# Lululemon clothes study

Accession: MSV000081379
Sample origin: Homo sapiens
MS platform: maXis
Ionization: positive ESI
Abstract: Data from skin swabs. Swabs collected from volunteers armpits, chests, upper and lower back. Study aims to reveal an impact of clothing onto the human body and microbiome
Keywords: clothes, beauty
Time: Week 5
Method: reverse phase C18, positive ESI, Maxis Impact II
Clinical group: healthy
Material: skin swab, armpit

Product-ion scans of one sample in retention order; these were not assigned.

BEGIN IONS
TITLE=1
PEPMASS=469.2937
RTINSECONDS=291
469.2945 100
432.3122 68
451.3152 67
463.1018 59
467.2696 55
283.1847 54
381.1807 52
248.9638 51
341.1635 49
453.2762 48
397.2745 46
161.0666 43
264.1715 43
438.1703 43
225.1081 42
423.2875 42
453.2423 42
174.0987 41
93.0691 39
177.1151 39
189.1603 39
191.1402 39
END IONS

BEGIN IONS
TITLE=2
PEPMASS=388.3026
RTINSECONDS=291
388.3081 100
256.9197 33
315.1949 33
248.0502 30
367.1440 28
85.0268 24
366.2021 24
111.1170 23
255.0589 23
95.0856 22
145.0477 22
292.9050 22
303.1012 22
312.2286 22
201.1156 21
217.0308 21
272.2203 20
245.0733 20
341.1579 20
386.3773 20
113.1308 18
193.0558 18
END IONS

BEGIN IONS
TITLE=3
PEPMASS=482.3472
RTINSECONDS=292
482.3500 100
151.1133 25
372.1949 17
341.7103 16
129.0905 15
240.1107 15
390.9910 14
250.1659 14
147.1193 14
183.1046 13
425.5075 13
177.1365 12
243.2105 12
465.2517 12
159.0839 12
465.0071 12
203.1232 12
279.2289 12
150.0649 11
181.1212 11
245.1827 11
159.1015 11
END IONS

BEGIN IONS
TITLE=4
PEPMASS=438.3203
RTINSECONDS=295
438.3203 100
145.1002 9
277.2106 8
99.0816 7
379.2472 6
259.2015 5
436.3083 5
416.8541 5
436.2279 4
138.0583 4
269.8527 4
289.1030 4
99.0697 4
159.1035 4
436.2685 4
175.1421 4
94.0262 4
144.1059 3
389.9785 3
165.1279 3
179.1454 3
268.1706 3
END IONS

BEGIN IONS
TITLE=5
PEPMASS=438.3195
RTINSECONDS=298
438.3224 100
161.1324 29
99.0765 24
272.1317 23
172.0238 20
241.2041 20
145.1005 19
191.1705 18
402.2899 16
194.1171 16
107.0838 15
145.0477 15
187.1498 15
347.1429 15
100.0721 14
180.1441 14
277.2111 14
144.0851 14
164.1138 14
401.2800 14
404.2455 14
409.1519 14
END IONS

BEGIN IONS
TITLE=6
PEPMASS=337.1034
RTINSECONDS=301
337.1071 100
136.0792 25
300.8452 23
335.1379 23
141.0985 22
226.1135 22
136.0505 20
328.8893 19
335.1833 19
308.1497 18
270.1415 18
335.2207 18
280.1103 17
303.2264 16
237.0225 15
247.0729 15
292.1560 15
301.0940 15
133.1012 14
146.1075 14
253.1418 14
315.9063 14
END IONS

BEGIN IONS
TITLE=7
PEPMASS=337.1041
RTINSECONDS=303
337.1041 100
335.2371 28
249.1559 28
109.0902 25
317.9485 19
182.0740 19
263.0693 18
109.0569 17
264.0716 17
223.0723 16
272.0959 15
292.1152 15
302.0797 15
136.0491 14
237.0471 13
262.0367 13
189.1880 12
250.0557 12
331.2050 12
280.1337 12
245.0736 11
335.1672 11
END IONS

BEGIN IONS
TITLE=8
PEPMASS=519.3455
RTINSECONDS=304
519.3470 100
517.2859 18
243.1319 15
345.1793 13
311.1563 12
200.1425 12
498.0926 12
509.9988 12
154.0850 11
244.1732 11
352.0656 11
187.1144 10
191.1046 10
283.2251 10
318.0832 10
419.2167 10
517.3196 10
447.2126 10
377.2292 9
471.7606 9
375.2167 9
385.0985 9
END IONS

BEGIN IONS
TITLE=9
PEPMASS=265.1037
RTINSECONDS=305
265.1071 100
95.0408 25
263.1557 25
243.1221 24
249.9416 24
99.0427 20
244.1198 20
119.0872 19
219.0655 19
245.1508 19
208.2206 18
247.1098 18
188.1479 17
180.1759 16
181.0591 16
134.0699 15
247.2068 15
247.9025 14
249.1175 14
228.8883 12
133.0641 11
248.8974 11
END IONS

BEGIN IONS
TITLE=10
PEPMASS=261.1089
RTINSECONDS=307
261.1112 100
225.0271 32
149.0148 21
175.0720 21
221.1099 20
222.9200 20
233.0832 16
232.1174 15
END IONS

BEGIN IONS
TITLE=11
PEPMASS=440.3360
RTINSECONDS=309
440.3360 100
438.3254 41
438.2054 39
249.0806 21
271.2000 19
315.1566 19
183.0966 18
123.1177 17
305.8714 16
315.3723 16
111.0815 15
338.3028 15
167.1435 14
243.8687 14
269.1280 14
286.8938 14
258.1443 13
305.0430 12
402.1629 12
185.0718 12
187.1447 12
301.1806 12
END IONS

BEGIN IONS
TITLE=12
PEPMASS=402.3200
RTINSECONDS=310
402.3217 100
223.1052 22
263.0565 19
383.2294 18
179.1008 17
393.1878 17
267.1030 16
292.3401 16
335.2293 15
106.0725 15
304.1255 15
320.1791 15
140.0832 14
319.1109 13
371.2046 13
389.1977 13
368.0650 13
145.0456 12
163.1105 12
240.1264 12
331.1978 12
346.2017 11
END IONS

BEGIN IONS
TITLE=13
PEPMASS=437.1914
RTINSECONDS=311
437.1958 100
435.2753 10
229.1148 6
278.2002 5
170.1017 5
181.1211 5
310.9210 4
434.4766 4
363.1638 4
355.2377 4
421.3029 4
129.0678 4
139.1183 4
388.8633 4
435.2158 4
91.0419 3
167.0686 3
397.0270 3
173.1279 3
398.1508 3
215.0143 3
281.1042 3
END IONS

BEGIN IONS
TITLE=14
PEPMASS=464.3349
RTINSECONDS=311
464.3391 100
457.0706 19
149.1368 16
221.0986 14
429.2868 14
291.1321 14
203.1373 13
416.2211 13
135.0867 12
354.1800 12
428.3383 11
145.0694 11
334.2087 11
462.3370 11
179.1246 11
289.1375 11
309.2027 11
445.2607 10
462.2968 10
273.1150 9
307.1541 9
461.2997 9
END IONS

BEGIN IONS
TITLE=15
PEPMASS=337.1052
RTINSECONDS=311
337.1024 100
328.1564 28
294.1915 28
278.1338 27
108.9466 25
222.0798 25
173.1253 24
283.2821 24
323.1503 24
266.2375 19
174.0883 17
290.1781 17
307.2134 17
283.8958 16
215.0376 15
245.0734 15
331.3641 11
335.2233 9
327.1543 6
195.0088 5
261.2698 5
END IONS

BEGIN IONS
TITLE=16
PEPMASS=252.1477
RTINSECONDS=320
252.1499 100
231.1240 30
154.0753 22
95.0839 17
169.0439 16
173.0498 16
181.1589 16
123.1155 15
174.0780 15
203.1177 15
234.9408 15
247.0825 15
191.0608 13
227.9380 13
231.0969 12
116.9867 11
213.9238 11
135.1146 11
205.0751 10
124.0387 9
214.9211 8
189.0484 5
END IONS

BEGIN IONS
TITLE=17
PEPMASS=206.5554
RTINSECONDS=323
105.0329 100
197.0122 29
160.9920 22
179.0008 21
195.0500 14
204.0492 13
106.0320 13
182.9884 11
186.0425 10
198.0125 8
198.9917 8
202.0090 8
161.9904 8
200.8642 7
197.1307 6
END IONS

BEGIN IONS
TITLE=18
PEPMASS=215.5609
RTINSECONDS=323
105.0327 100
197.0126 56
160.9898 53
179.0033 30
106.0333 29
195.0490 29
109.0983 28
81.0340 26
203.0122 26
205.0118 25
170.9727 24
204.0378 24
197.0468 22
204.0663 22
197.9928 16
200.9856 15
END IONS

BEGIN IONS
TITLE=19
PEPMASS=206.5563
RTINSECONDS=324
105.0330 100
204.0563 31
197.0099 23
160.9857 20
178.9993 20
195.0503 18
198.0124 14
186.0370 12
109.1025 11
161.0210 10
106.0366 9
140.9823 8
105.1349 8
106.0240 8
178.9778 8
203.8785 7
176.9984 7
180.0157 6
184.0054 6
137.9649 4
140.1418 4
END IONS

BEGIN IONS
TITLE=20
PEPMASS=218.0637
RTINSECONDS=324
105.0324 100
197.0116 41
215.0198 35
160.9889 23
178.9997 22
195.0446 20
207.0557 18
216.0247 13
215.0491 10
196.0434 10
104.8656 8
160.9671 8
204.0574 8
184.0946 7
90.9620 7
198.0143 7
106.0358 6
186.0452 6
195.0169 5
199.0394 5
161.9923 5
196.9630 5
END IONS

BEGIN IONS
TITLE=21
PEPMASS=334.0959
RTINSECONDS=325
149.0586 100
334.0959 58
105.0336 23
150.0642 17
215.0198 12
160.9900 7
283.0241 6
205.0207 5
197.0104 5
106.0348 4
179.0004 4
315.1280 4
301.0386 4
326.6647 4
321.6664 3
166.9992 3
293.0688 3
148.9666 3
151.0590 3
317.2031 3
END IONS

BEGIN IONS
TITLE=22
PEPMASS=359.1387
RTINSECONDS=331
359.1413 100
341.1324 95
190.9552 52
172.9393 43
149.0908 34
223.1319 32
342.1271 30
85.0629 28
211.1222 27
330.1657 26
171.0981 25
147.0745 24
343.1278 24
261.1764 23
324.1307 23
305.1139 23
154.9291 22
346.0276 22
136.9216 21
335.1783 21
195.0341 19
357.1964 19
END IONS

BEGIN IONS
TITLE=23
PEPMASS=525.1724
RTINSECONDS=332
525.1735 100
267.2006 15
209.0554 14
432.8348 13
355.8465 12
277.0591 12
305.1021 12
101.0529 11
150.0577 11
491.9919 11
143.1069 10
239.1460 10
275.0870 10
342.6868 10
403.1307 10
509.0869 9
469.3463 9
489.3318 9
292.1153 8
348.2166 8
455.2380 8
505.2881 8
END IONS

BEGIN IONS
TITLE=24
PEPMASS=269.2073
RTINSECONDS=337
269.2097 100
261.0448 11
202.9871 10
251.1970 9
195.0897 8
251.2286 8
147.1131 6
193.9620 3
END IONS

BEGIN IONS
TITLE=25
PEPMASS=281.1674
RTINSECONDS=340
281.1664 100
203.1132 60
249.0983 38
232.0782 21
194.9113 19
174.0895 19
251.0861 19
252.1285 19
173.0492 18
95.0603 17
181.0834 17
263.1951 17
263.2433 17
173.0885 16
176.0882 16
231.0872 16
123.0445 15
189.0452 14
191.0564 13
245.1573 13
271.1632 13
229.0694 13
END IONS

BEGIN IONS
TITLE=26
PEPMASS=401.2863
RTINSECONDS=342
401.2875 100
399.3318 17
399.6865 12
271.2032 5
109.0653 5
366.0771 5
374.3305 5
381.1386 5
341.1548 5
173.0967 5
290.1649 5
239.0967 4
261.0995 4
282.2811 4
323.2330 4
398.3419 4
96.0885 4
223.0873 4
220.1788 4
311.1005 4
231.0302 4
386.2918 4
END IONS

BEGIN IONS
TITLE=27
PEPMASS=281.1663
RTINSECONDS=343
95.0877 100
97.1004 84
263.1211 84
279.1580 84
263.1986 73
279.0682 73
199.1804 70
226.0567 70
269.9191 65
133.0599 62
231.0938 62
147.0793 59
171.0252 54
234.1311 54
177.0916 51
203.1120 51
265.1439 49
194.9757 46
167.0276 38
279.2245 30
END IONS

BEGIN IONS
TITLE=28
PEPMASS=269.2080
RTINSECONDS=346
269.2073 100
251.1497 24
217.0664 23
222.0948 22
90.0565 22
223.2042 20
138.9541 13
188.0583 7
END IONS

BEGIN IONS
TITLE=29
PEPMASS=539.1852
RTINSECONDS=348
539.1921 100
536.3435 28
211.1683 24
537.2821 22
89.0614 20
273.0969 19
97.9894 19
207.1506 18
341.2024 18
463.0809 18
537.3379 18
117.0835 17
235.0979 17
239.0627 17
274.2155 17
287.1938 17
329.2180 17
151.0741 16
269.1375 16
277.2114 16
333.2193 16
347.0801 16
END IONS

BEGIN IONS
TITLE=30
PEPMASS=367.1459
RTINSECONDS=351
367.1431 100
287.1893 79
243.1637 46
365.1444 44
349.1313 38
345.1790 33
241.1348 31
305.1921 31
279.1928 30
305.1806 30
223.1106 29
226.1550 28
223.1409 27
211.0986 26
325.2297 26
293.1810 24
262.1716 23
307.0909 23
198.9664 22
225.1437 22
259.1686 22
269.1862 21
END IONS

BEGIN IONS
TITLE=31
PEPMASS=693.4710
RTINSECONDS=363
693.4761 100
365.1325 21
292.0646 11
411.1680 11
243.1635 9
351.2523 9
167.1179 8
389.2570 8
347.1810 8
486.3414 8
677.1315 8
406.0144 7
105.0332 7
291.2110 7
373.2182 7
573.4297 7
308.1503 7
363.1836 7
645.4643 7
691.3602 7
229.0822 7
381.2052 7
END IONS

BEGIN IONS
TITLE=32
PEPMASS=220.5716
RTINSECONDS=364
105.0340 100
218.0693 45
160.9913 40
197.0133 37
215.0227 32
109.1028 31
161.9984 22
163.0724 22
179.0029 22
148.9765 21
196.9635 19
216.0262 19
106.0400 17
133.0118 13
164.9878 13
217.0401 13
162.0947 11
198.0158 8
END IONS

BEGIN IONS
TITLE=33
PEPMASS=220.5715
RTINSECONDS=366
105.0329 100
215.0216 77
197.0107 43
209.0648 40
179.0016 37
163.0697 34
161.0921 31
215.0641 29
216.0272 26
151.0742 25
183.1423 25
112.0786 23
179.0954 23
106.0376 23
214.9955 22
135.0405 20
165.0849 18
153.9912 17
159.1367 13
164.9826 12
216.0641 12
END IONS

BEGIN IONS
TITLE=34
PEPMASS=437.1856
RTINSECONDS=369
437.1904 100
341.2655 40
331.2215 31
243.1656 31
421.2175 28
287.1840 27
261.1689 21
375.2429 17
241.1531 16
225.1472 15
376.2539 15
288.1944 14
332.2208 14
435.2762 12
355.2880 12
118.0923 10
244.1584 9
259.1023 9
93.0694 9
269.0043 9
359.2632 9
435.1506 9
END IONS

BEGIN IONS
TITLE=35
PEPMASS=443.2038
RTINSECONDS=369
443.2059 100
363.3130 14
133.0844 8
195.1207 7
383.1552 4
423.1612 4
277.1552 4
363.2528 4
399.1293 4
101.0629 4
441.2575 4
142.9355 3
175.1490 3
440.1784 3
301.2082 3
426.3503 3
135.1123 3
297.2226 3
362.2653 3
377.1484 3
160.9633 3
199.0933 3
END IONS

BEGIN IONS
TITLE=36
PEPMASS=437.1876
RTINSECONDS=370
437.1862 100
375.2429 39
261.1756 31
421.2277 24
259.1563 19
331.2088 19
262.1722 18
287.1879 16
435.2684 16
389.6692 15
349.2281 15
341.2658 14
357.2395 14
225.1772 13
241.1210 13
279.1825 13
357.2133 13
302.8175 11
225.1487 11
332.2097 11
359.2619 10
365.1544 10
END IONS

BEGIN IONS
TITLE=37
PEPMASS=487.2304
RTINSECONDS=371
487.2317 100
407.2713 4
485.2958 4
142.9407 4
144.0779 3
221.0894 3
329.2753 3
95.0506 3
98.9952 3
209.1903 2
335.2030 2
467.1689 2
467.5650 2
481.1974 2
291.1760 2
452.3013 2
135.0796 2
363.2354 2
485.2380 2
323.2144 2
384.2817 2
405.2429 2
END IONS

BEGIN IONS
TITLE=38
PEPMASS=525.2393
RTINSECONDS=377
525.2410 100
243.1607 20
233.0745 17
331.2114 16
313.2032 15
419.2677 15
269.1750 14
261.1759 12
189.0420 12
225.1564 12
287.1910 10
401.2491 10
226.1584 10
316.9089 9
445.2844 9
482.3829 9
357.2296 9
231.0634 9
420.2817 8
279.1852 8
388.2120 7
127.0711 7
END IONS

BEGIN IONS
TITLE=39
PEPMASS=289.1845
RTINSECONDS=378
289.1836 100
203.1099 35
174.0773 18
191.0934 17
249.1019 14
269.1012 13
230.8905 12
220.9325 12
232.0904 11
261.1054 10
274.8948 10
287.1967 10
232.1328 10
209.0722 10
191.0493 9
154.0724 7
229.0754 7
231.0872 5
259.1333 5
126.1454 3
195.9386 3
END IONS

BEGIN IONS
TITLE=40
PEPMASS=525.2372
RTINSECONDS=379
525.2382 100
445.2835 17
401.2556 15
446.2825 11
287.1850 11
243.1639 8
445.8950 8
122.0634 7
375.2411 7
303.6908 7
261.1804 7
313.2000 7
207.0539 6
145.0140 6
163.1132 6
187.0298 6
233.0706 6
277.0982 6
251.0829 6
331.2198 6
349.2440 6
269.1723 6
END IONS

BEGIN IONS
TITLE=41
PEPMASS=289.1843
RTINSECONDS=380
289.1843 100
203.1157 76
246.9100 21
191.0605 20
215.0172 17
234.0059 17
113.0652 16
229.0696 15
249.1085 14
205.0805 11
265.0852 10
232.1786 9
219.9127 4
END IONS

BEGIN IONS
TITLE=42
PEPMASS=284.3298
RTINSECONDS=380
284.3299 100
265.1501 8
185.1447 7
247.1353 6
217.0750 5
229.0726 5
113.0546 5
247.2418 5
225.1531 4
242.8928 4
214.8975 4
247.2074 4
END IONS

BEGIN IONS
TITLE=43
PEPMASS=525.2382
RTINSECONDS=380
525.2402 100
225.1487 61
445.2872 52
357.2431 21
287.1870 20
313.2002 18
251.0778 17
331.2166 16
235.0795 15
181.0353 15
231.1268 15
131.0869 13
262.1783 13
446.2974 13
199.1296 12
450.2627 12
217.1366 12
403.2653 12
419.2371 12
243.1608 12
412.2085 12
483.3496 12
END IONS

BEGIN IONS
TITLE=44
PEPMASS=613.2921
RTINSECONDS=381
613.2931 100
533.3407 23
233.0674 21
277.0938 14
331.2070 12
375.2378 11
401.2505 11
534.3336 10
251.0784 9
357.2310 9
445.2779 7
189.0386 7
489.3088 7
581.2394 6
228.0578 6
269.1816 6
355.2149 6
611.4144 6
225.1499 6
231.0570 6
315.8953 6
208.0513 5
END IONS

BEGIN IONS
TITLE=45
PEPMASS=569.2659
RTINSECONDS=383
569.2640 100
489.3083 31
233.0694 16
490.3046 15
445.2847 14
189.0417 9
234.0729 9
331.2300 9
184.0921 9
114.9706 8
191.0715 8
446.2782 8
187.9899 8
333.2083 8
189.0180 8
223.1384 7
261.1668 7
243.1588 7
357.2350 7
567.3126 7
187.0218 7
251.0807 7
END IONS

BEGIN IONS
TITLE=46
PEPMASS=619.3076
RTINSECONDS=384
619.3115 100
499.3588 23
539.3515 9
239.0831 6
500.3689 5
539.4191 4
319.2251 4
265.1061 3
531.2724 3
616.2711 3
456.3438 3
617.2811 3
201.1359 3
87.0434 2
515.3418 2
326.8813 2
473.3590 2
611.3356 2
539.9895 2
337.0003 2
366.1498 2
443.1965 2
END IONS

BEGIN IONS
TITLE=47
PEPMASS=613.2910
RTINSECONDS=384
613.2963 100
233.0681 66
533.3378 57
215.0556 30
533.2941 29
107.0820 22
273.0201 22
95.0878 20
425.3685 19
358.1458 19
101.0590 18
421.2303 18
517.3751 18
574.6152 18
190.0740 17
400.1887 17
489.3051 17
269.1772 16
370.8098 16
377.8414 16
189.0430 16
207.0518 16
END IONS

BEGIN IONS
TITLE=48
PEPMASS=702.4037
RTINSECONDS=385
605.4242 100
606.4272 47
607.4277 28
605.3603 17
233.0704 15
587.4105 11
189.0428 10
225.1503 9
277.0930 8
685.3865 7
605.6071 6
177.1270 6
297.1745 6
215.0646 6
314.0898 6
371.1431 5
569.2626 5
473.1722 5
578.3746 5
600.5015 5
456.8965 5
493.1763 5
END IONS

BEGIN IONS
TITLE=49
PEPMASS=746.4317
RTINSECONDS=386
649.4503 100
650.4521 33
631.4380 6
233.0703 6
251.0800 5
619.3080 5
303.1168 4
157.1208 4
207.0548 4
332.1625 4
627.4924 4
473.2589 4
468.2165 3
718.6777 3
407.3150 3
667.4504 3
265.0790 3
309.1891 3
450.3012 3
485.7831 3
594.3149 3
647.0886 3
END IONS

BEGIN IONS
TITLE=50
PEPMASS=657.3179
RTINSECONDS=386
561.3999 100
657.3195 93
562.3997 32
277.0978 18
233.0664 18
577.3686 13
251.0755 12
578.3658 10
429.3285 10
543.3893 10
243.1611 10
331.2231 10
563.4012 10
375.2422 9
181.0409 9
350.8340 9
561.4720 9
601.2777 9
323.0361 8
357.2301 8
489.3142 8
189.1250 8
END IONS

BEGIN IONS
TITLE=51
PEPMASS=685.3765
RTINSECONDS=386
605.4235 100
606.4276 44
683.4340 37
561.3926 14
607.4465 11
183.1019 10
192.1468 10
281.1913 9
605.3698 9
287.2784 9
343.2178 9
487.2415 9
435.2038 8
601.4144 8
625.3442 8
242.1488 8
606.3278 8
636.4337 8
377.2258 8
402.9139 8
464.1317 8
605.3546 8
END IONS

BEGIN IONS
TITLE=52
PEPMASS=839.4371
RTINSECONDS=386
839.4410 100
719.4868 25
720.4926 15
738.5042 11
233.0445 5
233.0779 5
739.5010 5
707.3541 5
737.5165 5
324.3152 4
622.1710 4
759.5317 4
836.5342 4
313.1093 4
425.9474 4
560.9389 4
623.3985 4
495.2305 4
275.1959 4
513.2336 4
570.2834 4
675.4675 4
END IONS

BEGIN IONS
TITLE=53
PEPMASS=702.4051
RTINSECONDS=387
605.4209 100
606.4282 20
621.3925 13
607.4232 10
207.0496 8
587.4151 8
357.2448 8
321.1378 8
490.2743 8
577.3417 8
605.5694 8
195.0597 7
607.3523 7
363.2585 7
605.5035 7
137.1312 7
217.1483 7
176.1359 6
243.1617 6
321.2128 6
543.3615 6
578.3625 6
END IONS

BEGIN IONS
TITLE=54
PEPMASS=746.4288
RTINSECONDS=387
649.4504 100
650.4520 39
233.0669 11
621.3914 10
651.4502 10
277.0938 9
649.5843 7
649.2679 7
590.4849 6
443.2080 6
331.2154 6
577.3696 6
631.4373 6
729.4133 6
533.3357 6
712.4174 6
712.6248 6
716.4096 5
246.1814 5
348.1270 5
445.1597 5
538.8643 5
END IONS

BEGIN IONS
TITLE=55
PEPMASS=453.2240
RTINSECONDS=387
453.2264 100
402.2520 43
402.7600 37
307.8874 32
133.0873 29
403.2693 26
315.8105 25
451.3712 24
91.9906 24
177.1072 23
450.2076 22
89.0576 21
177.1629 21
211.0235 21
275.0238 21
275.2253 20
262.1783 19
437.1827 19
99.0647 19
331.2046 19
384.2782 19
450.3782 19
END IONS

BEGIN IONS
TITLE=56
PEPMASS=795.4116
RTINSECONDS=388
795.4146 100
675.4627 20
694.4733 8
695.4825 7
676.4644 5
715.5222 5
177.1102 4
716.5280 4
137.1011 4
406.0099 4
696.4741 4
429.3038 3
437.1837 3
539.0361 3
693.4785 3
133.0847 3
309.1366 3
675.0544 3
715.5794 3
567.6519 3
677.4647 3
793.5588 3
END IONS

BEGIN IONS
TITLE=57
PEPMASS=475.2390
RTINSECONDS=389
475.2429 100
424.7666 65
424.2703 53
163.0813 38
221.1403 25
251.0772 24
473.3517 24
409.2104 23
135.0776 22
440.1827 20
132.1037 18
342.8380 18
467.2476 18
425.2696 18
459.3476 18
473.2330 18
384.2319 17
389.1073 17
420.3230 17
133.0898 15
164.0860 15
414.1643 15
END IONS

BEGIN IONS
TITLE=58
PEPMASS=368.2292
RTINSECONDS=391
368.2309 100
289.1327 27
261.1507 24
174.0864 23
153.0706 18
324.3265 18
174.0515 18
347.1660 18
203.1133 17
209.0465 15
173.0465 15
249.1128 15
281.1643 14
340.2097 14
99.0746 13
191.0522 13
307.1434 13
324.3023 13
232.1335 12
346.9612 12
97.0630 12
175.0566 11
END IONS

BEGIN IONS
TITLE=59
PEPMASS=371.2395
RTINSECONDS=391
371.2404 100
369.3813 47
262.1557 36
340.1987 31
368.7334 31
321.3735 29
223.1376 28
249.1148 28
268.2654 27
295.8436 25
97.0905 25
169.0876 25
251.0737 25
245.1046 23
311.1844 22
369.7360 22
312.9082 21
311.1458 17
347.1541 17
269.2648 16
324.3229 16
369.2401 16
END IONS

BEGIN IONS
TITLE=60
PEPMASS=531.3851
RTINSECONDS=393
531.3874 100
209.1160 14
452.3553 11
133.0829 10
503.9283 10
297.0030 10
337.0952 9
387.2476 9
325.3203 9
465.7508 9
479.0038 9
320.1399 8
363.1605 8
413.2894 8
451.3615 8
528.5093 8
211.1049 8
283.1551 8
314.2381 8
409.1661 8
203.1007 7
379.1468 7
END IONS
